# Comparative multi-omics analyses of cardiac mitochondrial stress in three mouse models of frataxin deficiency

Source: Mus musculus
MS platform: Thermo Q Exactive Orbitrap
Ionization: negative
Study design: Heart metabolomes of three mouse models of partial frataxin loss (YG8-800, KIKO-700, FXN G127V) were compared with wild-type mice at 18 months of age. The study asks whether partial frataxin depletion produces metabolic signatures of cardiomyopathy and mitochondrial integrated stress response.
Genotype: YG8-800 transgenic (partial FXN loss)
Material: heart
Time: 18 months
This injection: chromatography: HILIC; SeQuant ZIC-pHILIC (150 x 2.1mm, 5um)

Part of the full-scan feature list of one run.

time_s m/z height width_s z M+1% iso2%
719 182.046 3.8e4 30 - - -
719 249.983 3.8e4 8 - - -
719 675.174 3.2e4 5 - - -
719 250.980 3.1e4 5 - - -
719 163.015 2.3e4 9 - - -
720 480.112 1.5e5 8 - - -
720 318.059 1.3e5 6 - - -
720 296.021 1.0e5 19 - - -
720 334.007 9.0e4 9 - - -
720 554.113 8.0e4 9 - - -
720 261.001 6.2e4 16 - - -
720 333.059 4.9e4 5 - - -
720 386.984 4.0e4 8 - - -
720 500.072 3.4e4 9 - - -
720 234.002 3.3e4 15 - - -
720 376.029 2.5e4 12 - - -
721 486.043 9.2e4 15 - - -
721 376.065 6.3e4 6 - - -
721 558.997 6.2e4 7 - - -
721 333.023 5.3e4 17 - - -
721 317.028 5.2e4 19 - - -
721 432.102 4.9e4 6 - - -
721 614.124 4.8e4 9 - - -
721 307.044 4.1e4 14 - - -
721 351.033 3.5e4 19 - - -
723 518.069 2.3e5 16 1 18 -
723 281.045 1.1e5 10 - - -
723 348.909 8.9e4 16 - - -
723 506.021 8.2e4 11 - - -
723 444.943 6.8e4 15 - - -
723 420.998 6.4e4 15 - - -
723 267.990 6.4e4 14 - - -
723 430.052 4.2e4 10 - - -
723 480.964 3.8e4 9 - - -
723 426.932 3.7e4 10 - - -
723 529.117 3.5e4 7 - - -
723 109.000 2.9e4 60 - - -
723 429.050 2.7e4 39 - - -
723 380.976 2.5e4 10 - - -
723 712.065 2.4e4 5 - - -
